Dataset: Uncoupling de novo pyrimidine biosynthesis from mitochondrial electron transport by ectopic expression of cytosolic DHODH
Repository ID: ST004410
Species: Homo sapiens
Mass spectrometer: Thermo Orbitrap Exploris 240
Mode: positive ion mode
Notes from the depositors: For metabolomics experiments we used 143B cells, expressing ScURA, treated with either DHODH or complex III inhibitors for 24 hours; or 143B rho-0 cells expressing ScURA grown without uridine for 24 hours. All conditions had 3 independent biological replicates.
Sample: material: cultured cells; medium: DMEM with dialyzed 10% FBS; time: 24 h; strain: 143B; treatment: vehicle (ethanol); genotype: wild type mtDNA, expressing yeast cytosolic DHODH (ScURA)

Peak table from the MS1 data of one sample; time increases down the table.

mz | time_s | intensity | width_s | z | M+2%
241.216 | 422 | 6.5e4 | 29 | - | -
164.029 | 423 | 8.7e5 | 13 | - | -
132.102 | 423 | 6.9e5 | 4 | - | -
414.102 | 423 | 6.7e5 | 8 | 1 | 40
194.118 | 423 | 5.2e5 | 41 | - | -
84.044 | 423 | 5.1e5 | 9 | - | -
86.060 | 423 | 4.5e5 | 35 | - | -
88.076 | 423 | 3.3e5 | 4 | - | -
195.088 | 423 | 3.2e5 | 21 | - | -
166.086 | 423 | 3.0e5 | 5 | - | -
126.136 | 423 | 2.9e5 | 6 | - | -
212.102 | 423 | 2.7e5 | 11 | - | -
226.180 | 423 | 2.6e5 | 33 | - | -
193.095 | 423 | 2.6e5 | 14 | - | -
168.069 | 423 | 2.3e5 | 5 | - | -
70.065 | 423 | 2.0e5 | 4 | - | -
196.080 | 423 | 1.9e5 | 12 | - | -
225.196 | 423 | 1.8e5 | 14 | - | -
295.044 | 423 | 1.8e5 | 5 | - | -
155.154 | 423 | 1.8e5 | 6 | - | -
161.092 | 423 | 1.8e5 | 7 | - | -
146.081 | 423 | 1.7e5 | 6 | - | -
438.079 | 423 | 1.7e5 | 9 | - | -
421.132 | 423 | 1.6e5 | 15 | - | -
271.227 | 423 | 1.6e5 | 71 | - | -
125.071 | 423 | 1.5e5 | 8 | - | -
100.112 | 423 | 1.5e5 | 34 | - | -
385.154 | 423 | 1.5e5 | 11 | - | -
264.077 | 423 | 1.3e5 | 8 | - | -
423.183 | 423 | 1.3e5 | 16 | - | -
832.116 | 423 | 1.3e5 | 14 | - | -
528.114 | 423 | 1.2e5 | 6 | - | -
89.107 | 423 | 1.2e5 | 7 | - | -
130.050 | 423 | 1.1e5 | 5 | - | -
299.258 | 423 | 1.0e5 | 36 | - | -
281.030 | 423 | 9.8e4 | 7 | - | -
251.055 | 423 | 9.5e4 | 18 | - | -
122.081 | 423 | 9.5e4 | 22 | - | -
458.066 | 423 | 9.3e4 | 7 | - | -
131.081 | 423 | 9.0e4 | 9 | - | -
167.107 | 423 | 8.8e4 | 14 | - | -
226.069 | 423 | 8.5e4 | 6 | - | -
277.090 | 423 | 8.4e4 | 14 | - | -
253.013 | 423 | 8.2e4 | 6 | - | -
279.048 | 423 | 8.0e4 | 9 | - | -
156.077 | 423 | 7.8e4 | 19 | - | -
95.060 | 423 | 7.7e4 | 19 | - | -
371.316 | 423 | 7.7e4 | 17 | - | -
245.150 | 423 | 7.5e4 | 24 | - | -
89.071 | 423 | 7.2e4 | 8 | - | -
195.123 | 424 | 5.4e5 | 7 | - | -
436.084 | 424 | 4.7e5 | 7 | - | -
306.181 | 424 | 2.4e5 | 21 | - | -
226.926 | 424 | 2.2e5 | 27 | - | -
251.017 | 424 | 2.0e5 | 7 | - | -
317.026 | 424 | 1.3e5 | 9 | - | -
227.103 | 424 | 1.2e5 | 21 | - | -
383.218 | 424 | 1.2e5 | 7 | - | -
148.097 | 424 | 1.1e5 | 41 | - | -
760.586 | 424 | 9.9e4 | 9 | - | -
364.122 | 424 | 8.5e4 | 8 | - | -
506.132 | 424 | 8.1e4 | 7 | - | -
297.243 | 424 | 7.7e4 | 29 | - | -
315.301 | 424 | 7.5e4 | 18 | - | -
270.120 | 424 | 7.4e4 | 11 | - | -
479.091 | 424 | 7.2e4 | 7 | - | -
264.253 | 424 | 6.9e4 | 19 | - | -
378.285 | 424 | 6.8e4 | 10 | - | -
365.106 | 425 | 3.6e5 | 16 | - | -
261.121 | 425 | 3.5e5 | 18 | - | -
214.099 | 425 | 3.4e5 | 11 | - | -
430.230 | 425 | 2.5e5 | 15 | 1 | -
380.152 | 425 | 2.3e5 | 12 | - | -
198.953 | 425 | 2.1e5 | 10 | - | -
120.084 | 425 | 1.8e5 | 7 | - | -
503.208 | 425 | 1.7e5 | 7 | - | -
231.098 | 425 | 1.7e5 | 19 | - | -
308.115 | 425 | 1.5e5 | 8 | - | -
390.106 | 425 | 1.4e5 | 8 | - | -
98.060 | 425 | 1.1e5 | 20 | - | -
396.332 | 425 | 1.1e5 | 36 | - | -
103.052 | 425 | 1.1e5 | 8 | - | -
189.087 | 425 | 9.6e4 | 12 | - | -
786.601 | 425 | 9.4e4 | 7 | - | -
224.113 | 425 | 8.6e4 | 8 | - | -
369.225 | 425 | 8.5e4 | 15 | - | -
253.080 | 425 | 8.3e4 | 7 | - | -
415.115 | 425 | 7.6e4 | 7 | - | -
221.063 | 425 | 7.5e4 | 8 | - | -
206.991 | 425 | 6.5e4 | 7 | - | -
113.107 | 425 | 6.5e4 | 19 | - | -
175.133 | 425 | 6.3e4 | 11 | - | -
120.068 | 425 | 7.9e5 | 7 | - | -
104.107 | 425 | 6.3e5 | 8 | - | -
383.116 | 425 | 2.1e5 | 9 | - | -
366.133 | 425 | 1.9e5 | 8 | - | -
330.097 | 425 | 1.7e5 | 9 | - | -
174.087 | 425 | 1.2e5 | 19 | - | -
385.172 | 425 | 1.2e5 | 6 | - | -
488.178 | 425 | 1.1e5 | 9 | - | -
361.208 | 425 | 9.1e4 | 7 | - | -
314.269 | 425 | 8.6e4 | 14 | - | -
191.103 | 425 | 7.4e4 | 7 | - | -
410.041 | 425 | 7.0e4 | 18 | - | -
219.027 | 425 | 6.8e4 | 9 | - | -
195.106 | 426 | 1.1e5 | 29 | - | -
457.134 | 426 | 9.9e4 | 7 | - | -
269.086 | 426 | 9.7e4 | 8 | - | -
230.045 | 426 | 7.6e4 | 10 | - | -
340.048 | 426 | 6.4e4 | 8 | - | -
235.080 | 427 | 6.3e5 | 16 | - | -
391.102 | 427 | 3.9e5 | 12 | - | -
332.147 | 427 | 3.3e5 | 10 | - | -
72.081 | 427 | 1.9e5 | 24 | - | -
574.129 | 427 | 1.7e5 | 6 | - | -
163.071 | 427 | 1.3e5 | 10 | - | -
312.165 | 427 | 7.3e4 | 115 | - | -
445.165 | 428 | 2.8e5 | 28 | - | -
338.051 | 428 | 2.3e5 | 8 | - | -
102.128 | 428 | 2.2e5 | 8 | - | -
269.211 | 428 | 1.3e5 | 53 | - | -
478.038 | 428 | 7.5e4 | 4 | - | -
247.140 | 429 | 2.4e5 | 12 | - | -
458.236 | 429 | 2.0e5 | 8 | - | -
208.061 | 429 | 1.6e5 | 21 | - | -
178.107 | 429 | 1.3e5 | 10 | - | -
70.023 | 429 | 1.1e5 | 5 | - | -
147.168 | 429 | 8.5e4 | 13 | - | -
460.241 | 429 | 7.6e4 | 5 | - | -
64.528 | 430 | 9.0e5 | 10 | - | -
216.067 | 430 | 2.6e5 | 19 | - | -
405.144 | 430 | 2.5e5 | 21 | - | -
258.084 | 430 | 2.3e5 | 9 | - | -
329.005 | 430 | 2.2e5 | 47 | - | -
456.056 | 430 | 2.0e5 | 15 | - | -
169.986 | 430 | 1.6e5 | 10 | - | -
148.004 | 430 | 1.4e5 | 10 | - | -
306.062 | 430 | 1.4e5 | 18 | - | -
317.182 | 430 | 1.1e5 | 12 | - | -
245.080 | 430 | 7.6e4 | 10 | - | -
73.028 | 430 | 6.6e4 | 14 | - | -
269.094 | 431 | 1.8e5 | 12 | - | -
648.205 | 431 | 6.2e4 | 13 | - | -
126.022 | 432 | 6.9e5 | 8 | - | -
258.091 | 432 | 4.1e5 | 7 | - | -
258.132 | 432 | 2.9e5 | 14 | - | -
427.089 | 432 | 2.7e5 | 10 | - | -
405.107 | 432 | 2.7e5 | 7 | - | -
258.166 | 432 | 2.0e5 | 14 | - | -
616.195 | 432 | 1.4e5 | 6 | - | -
663.235 | 432 | 1.4e5 | 8 | - | -
313.176 | 432 | 1.1e5 | 11 | - | -
227.201 | 432 | 1.0e5 | 36 | - | -
421.072 | 432 | 1.0e5 | 7 | - | -
327.008 | 433 | 2.3e5 | 23 | - | -
272.259 | 433 | 1.7e5 | 12 | - | -
482.142 | 433 | 1.4e5 | 6 | - | -
595.154 | 433 | 1.4e5 | 8 | - | -
332.186 | 433 | 1.3e5 | 25 | - | -
228.196 | 433 | 1.2e5 | 16 | - | -
530.122 | 433 | 1.2e5 | 6 | - | -
507.154 | 433 | 1.0e5 | 11 | - | -
622.209 | 433 | 8.3e4 | 9 | - | -
469.198 | 434 | 1.1e6 | 12 | 1 | -
184.073 | 434 | 9.4e5 | 17 | - | -
526.198 | 434 | 6.0e5 | 6 | 2 | -
362.084 | 434 | 4.3e5 | 9 | - | -
284.107 | 434 | 3.4e5 | 8 | - | -
553.169 | 434 | 2.4e5 | 7 | - | -
563.165 | 434 | 2.0e5 | 5 | - | -
684.192 | 434 | 2.0e5 | 8 | - | -
71.073 | 434 | 1.9e5 | 11 | - | -
662.210 | 434 | 1.6e5 | 7 | - | -
70.023 | 434 | 1.4e5 | 6 | - | -
60.081 | 434 | 1.4e5 | 10 | - | -
283.110 | 434 | 1.3e5 | 8 | - | -
64.778 | 434 | 1.3e5 | 15 | - | -
98.984 | 434 | 1.3e5 | 20 | - | -
259.103 | 434 | 1.2e5 | 11 | - | -
364.703 | 434 | 1.2e5 | 25 | - | -
163.054 | 434 | 1.1e5 | 19 | - | -
105.110 | 434 | 1.1e5 | 11 | - | -
156.981 | 434 | 1.1e5 | 13 | - | -
592.199 | 434 | 9.9e4 | 7 | - | -
408.644 | 434 | 8.6e4 | 7 | - | -
71.073 | 434 | 8.5e4 | 12 | - | -
257.890 | 434 | 8.2e4 | 18 | - | -
128.071 | 434 | 7.0e4 | 20 | - | -
221.019 | 435 | 5.9e5 | 13 | - | -
64.527 | 435 | 3.3e5 | 7 | - | -
468.141 | 435 | 2.3e5 | 15 | - | -
405.635 | 435 | 2.3e5 | 7 | - | -
124.999 | 435 | 2.2e5 | 14 | - | -
262.103 | 435 | 1.8e5 | 6 | - | -
537.697 | 435 | 1.4e5 | 7 | - | -
473.170 | 435 | 1.2e5 | 6 | - | -
252.127 | 435 | 1.1e5 | 10 | - | -
86.097 | 435 | 9.6e4 | 8 | - | -
64.778 | 435 | 7.7e4 | 20 | - | -
125.000 | 436 | 5.9e5 | 12 | - | -
446.159 | 436 | 4.4e5 | 13 | 1 | -
284.080 | 436 | 3.5e5 | 15 | - | -
280.082 | 436 | 2.7e5 | 12 | - | -
514.188 | 436 | 2.2e5 | 6 | - | -
748.283 | 436 | 1.6e5 | 6 | - | -
86.096 | 436 | 1.4e5 | 12 | - | -
638.177 | 436 | 1.3e5 | 6 | - | -
330.140 | 436 | 1.1e5 | 19 | - | -
220.133 | 436 | 1.1e5 | 38 | - | -
87.044 | 436 | 9.7e4 | 13 | - | -
233.063 | 436 | 9.4e4 | 12 | - | -
251.055 | 436 | 7.1e4 | 10 | - | -
258.096 | 437 | 6.4e5 | 11 | - | -
258.126 | 437 | 5.7e5 | 9 | - | -
258.071 | 437 | 1.7e5 | 12 | - | -
98.985 | 437 | 1.5e5 | 9 | - | -
687.333 | 437 | 1.0e5 | 7 | - | -
315.301 | 437 | 9.0e4 | 12 | - | -
199.169 | 437 | 8.1e4 | 41 | - | -
277.084 | 437 | 3.9e5 | 7 | - | -
258.089 | 437 | 2.7e5 | 12 | - | -
238.564 | 437 | 2.3e5 | 10 | - | -
298.064 | 437 | 2.1e5 | 14 | - | -
258.169 | 437 | 2.0e5 | 12 | - | -
400.051 | 437 | 1.7e5 | 11 | - | -
258.140 | 437 | 1.6e5 | 14 | - | -
258.144 | 437 | 1.2e5 | 6 | - | -
361.088 | 437 | 1.0e5 | 23 | - | -
170.058 | 438 | 7.0e5 | 8 | - | -
375.199 | 438 | 3.7e5 | 11 | - | -
622.638 | 438 | 1.3e5 | 6 | - | -
416.226 | 438 | 1.2e5 | 7 | - | -
156.991 | 438 | 7.6e4 | 8 | - | -
251.124 | 439 | 1.0e6 | 13 | - | -
389.180 | 439 | 2.2e5 | 8 | - | -
302.074 | 439 | 7.9e4 | 7 | - | -
240.171 | 439 | 6.2e4 | 9 | - | -
203.053 | 440 | 8.1e5 | 6 | 1 | -
391.102 | 440 | 3.8e5 | 6 | - | -
132.073 | 440 | 3.5e5 | 6 | - | -
252.078 | 440 | 2.4e5 | 6 | - | -
158.165 | 440 | 1.4e5 | 35 | - | -
317.193 | 440 | 1.3e5 | 8 | - | -
308.280 | 440 | 1.3e5 | 177 | - | -
132.072 | 440 | 1.2e5 | 9 | - | -
192.040 | 440 | 1.1e5 | 6 | - | -
210.196 | 440 | 8.8e4 | 34 | - | -
122.081 | 440 | 8.3e4 | 7 | - | -
194.102 | 441 | 7.6e5 | 32 | - | -
133.074 | 441 | 6.5e5 | 8 | - | -
335.095 | 441 | 5.9e5 | 8 | - | -
176.092 | 441 | 4.4e5 | 26 | - | -
241.155 | 441 | 3.3e5 | 44 | - | -
148.043 | 441 | 3.1e5 | 8 | - | -
365.106 | 441 | 2.8e5 | 7 | - | -
261.121 | 441 | 2.5e5 | 6 | - | -
587.176 | 441 | 2.4e5 | 11 | - | -
245.107 | 441 | 1.5e5 | 9 | - | -
212.102 | 441 | 1.5e5 | 5 | - | -
212.064 | 441 | 1.4e5 | 7 | - | -
180.087 | 441 | 1.2e5 | 7 | - | -
378.285 | 441 | 7.8e4 | 8 | - | -
95.060 | 441 | 7.7e4 | 7 | - | -
223.181 | 441 | 7.7e4 | 6 | - | -
227.102 | 441 | 6.9e4 | 5 | - | -
386.214 | 441 | 6.8e4 | 7 | - | -
230.096 | 442 | 7.5e5 | 9 | - | -
106.086 | 442 | 1.8e5 | 14 | - | -
131.070 | 442 | 1.6e5 | 10 | - | -
343.165 | 442 | 1.6e5 | 12 | - | -
328.187 | 442 | 1.5e5 | 7 | - | -
708.081 | 442 | 1.5e5 | 8 | - | -
91.052 | 442 | 1.3e5 | 7 | - | -
193.611 | 442 | 1.1e5 | 7 | - | -
336.275 | 442 | 1.1e5 | 26 | - | -
390.106 | 442 | 9.3e4 | 7 | - | -
385.172 | 442 | 8.4e4 | 9 | - | -
89.107 | 442 | 6.2e4 | 9 | - | -
686.099 | 443 | 8.4e5 | 9 | 1 | -
148.073 | 443 | 3.5e5 | 4 | - | -
675.107 | 443 | 1.2e5 | 6 | - | -
373.172 | 443 | 7.3e4 | 6 | - | -
371.316 | 443 | 7.1e4 | 8 | - | -
156.077 | 443 | 6.9e4 | 11 | - | -
436.150 | 444 | 1.5e5 | 14 | - | -
311.124 | 444 | 1.1e5 | 8 | - | -
308.078 | 444 | 1.0e5 | 6 | - | -
206.048 | 444 | 8.0e4 | 7 | - | -
193.134 | 444 | 7.5e4 | 7 | - | -
279.159 | 444 | 7.0e4 | 7 | - | -
170.118 | 444 | 6.8e4 | 7 | - | -
405.209 | 445 | 9.9e5 | 11 | 1 | -
541.161 | 445 | 3.2e5 | 10 | - | -
347.193 | 445 | 9.5e4 | 7 | - | -
210.134 | 445 | 8.2e4 | 12 | - | -
331.002 | 445 | 7.5e4 | 9 | - | -
189.123 | 445 | 7.2e4 | 6 | - | -
191.040 | 446 | 3.4e5 | 7 | - | -
340.154 | 446 | 2.8e5 | 19 | - | -
83.060 | 446 | 2.8e5 | 13 | - | -
217.107 | 446 | 1.0e5 | 12 | - | -
365.087 | 446 | 8.1e4 | 6 | - | -
854.150 | 446 | 6.6e4 | 6 | - | -
235.634 | 447 | 4.3e5 | 13 | - | -
315.128 | 447 | 3.6e5 | 6 | - | -
185.032 | 447 | 3.2e5 | 15 | - | -
498.124 | 447 | 3.1e5 | 6 | - | -
332.069 | 447 | 2.2e5 | 12 | - | -
337.110 | 447 | 1.6e5 | 5 | - | -
146.081 | 447 | 9.2e4 | 4 | - | -
268.139 | 447 | 8.2e4 | 12 | - | -
146.981 | 447 | 6.7e4 | 7 | - | -
637.157 | 448 | 6.4e5 | 9 | 1 | -
346.047 | 448 | 5.1e5 | 14 | - | -
151.048 | 448 | 3.9e5 | 16 | - | -
275.135 | 448 | 1.7e5 | 6 | - | -
492.107 | 448 | 1.7e5 | 12 | - | -
358.208 | 448 | 9.1e4 | 7 | - | -
279.093 | 448 | 6.9e4 | 11 | - | -
152.032 | 449 | 4.2e5 | 17 | - | -
130.045 | 449 | 3.8e5 | 10 | - | -
659.139 | 449 | 2.3e5 | 7 | - | -
308.103 | 449 | 1.4e5 | 6 | - | -
470.261 | 449 | 1.4e5 | 14 | - | -
130.047 | 450 | 9.6e5 | 5 | - | -
616.179 | 450 | 1.7e5 | 7 | - | -
240.144 | 451 | 2.0e5 | 8 | - | -
520.183 | 451 | 1.5e5 | 9 | - | -
177.033 | 451 | 1.5e5 | 6 | - | -
315.115 | 451 | 1.2e5 | 6 | - | -
477.162 | 451 | 3.2e5 | 12 | - | -
298.186 | 451 | 8.2e4 | 6 | - | -
130.054 | 452 | 1.0e6 | 6 | - | -
146.165 | 452 | 9.9e5 | 46 | - | -
130.056 | 452 | 5.6e5 | 5 | - | -
585.284 | 452 | 2.5e5 | 6 | - | -
114.091 | 452 | 2.2e5 | 6 | - | -
291.253 | 452 | 1.6e5 | 21 | - | -
510.080 | 452 | 1.5e5 | 10 | - | -
222.112 | 452 | 1.0e5 | 8 | - | -
230.113 | 453 | 2.9e5 | 7 | - | -
179.091 | 453 | 1.8e5 | 8 | - | -
351.061 | 453 | 1.6e5 | 8 | - | -
75.032 | 453 | 1.5e5 | 11 | - | -
188.092 | 453 | 1.5e5 | 8 | - | -
497.130 | 453 | 1.3e5 | 8 | - | -
331.093 | 453 | 1.3e5 | 13 | - | -
349.065 | 454 | 5.2e5 | 8 | - | -
244.023 | 454 | 3.1e5 | 10 | - | -
80.050 | 454 | 2.1e5 | 14 | - | -
85.052 | 454 | 1.6e5 | 10 | - | -
171.076 | 455 | 8.6e5 | 15 | - | -
348.070 | 455 | 8.2e5 | 13 | - | -
495.134 | 455 | 3.8e5 | 9 | - | -
246.018 | 455 | 1.3e5 | 9 | - | -
85.028 | 455 | 1.3e5 | 13 | - | -
74.024 | 455 | 1.2e5 | 7 | - | -
298.957 | 456 | 1.6e5 | 8 | - | -
252.144 | 456 | 1.5e5 | 17 | - | -
130.056 | 457 | 2.0e5 | 10 | - | -
130.042 | 457 | 1.6e5 | 15 | - | -
100.039 | 457 | 1.6e5 | 18 | - | -
271.227 | 457 | 1.6e5 | 19 | - | -
227.201 | 457 | 1.5e5 | 8 | - | -
132.102 | 458 | 5.2e5 | 15 | - | -
542.069 | 458 | 2.9e5 | 10 | - | -
77.023 | 458 | 2.4e5 | 9 | - | -
328.197 | 458 | 1.8e5 | 13 | - | -
130.058 | 458 | 1.4e5 | 7 | - | -
196.118 | 458 | 1.2e5 | 6 | - | -
73.791 | 459 | 6.9e5 | 11 | - | -
225.054 | 459 | 2.8e5 | 13 | - | -
166.107 | 459 | 1.6e5 | 8 | - | -
308.078 | 460 | 4.8e5 | 13 | - | -
149.085 | 460 | 3.8e5 | 7 | - | -
454.160 | 460 | 3.5e5 | 10 | - | -
226.928 | 460 | 2.9e5 | 12 | - | -
428.037 | 460 | 2.1e5 | 11 | - | -
114.091 | 460 | 1.6e5 | 17 | - | -
286.151 | 461 | 1.4e5 | 5 | - | -
400.244 | 461 | 1.2e5 | 12 | - | -
521.175 | 462 | 1.1e5 | 10 | - | -
308.100 | 463 | 7.0e5 | 13 | - | -
76.021 | 463 | 4.9e5 | 10 | - | -
364.011 | 463 | 2.2e5 | 10 | - | -
386.069 | 463 | 1.8e5 | 12 | - | -
268.139 | 463 | 1.3e5 | 19 | - | -
245.059 | 463 | 1.3e5 | 12 | - | -
97.040 | 463 | 9.6e4 | 6 | - | -
133.061 | 464 | 2.5e5 | 10 | - | -
847.183 | 464 | 1.3e5 | 7 | - | -
119.070 | 464 | 8.9e4 | 7 | - | -
77.023 | 465 | 5.2e5 | 10 | - | -
177.033 | 465 | 2.6e5 | 14 | - | -
146.980 | 465 | 2.2e5 | 6 | - | -
291.065 | 465 | 2.0e5 | 12 | - | -
290.081 | 465 | 1.7e5 | 7 | - | -
148.097 | 465 | 1.3e5 | 7 | - | -
323.102 | 465 | 1.2e5 | 12 | - | -
77.274 | 465 | 6.8e4 | 7 | - | -
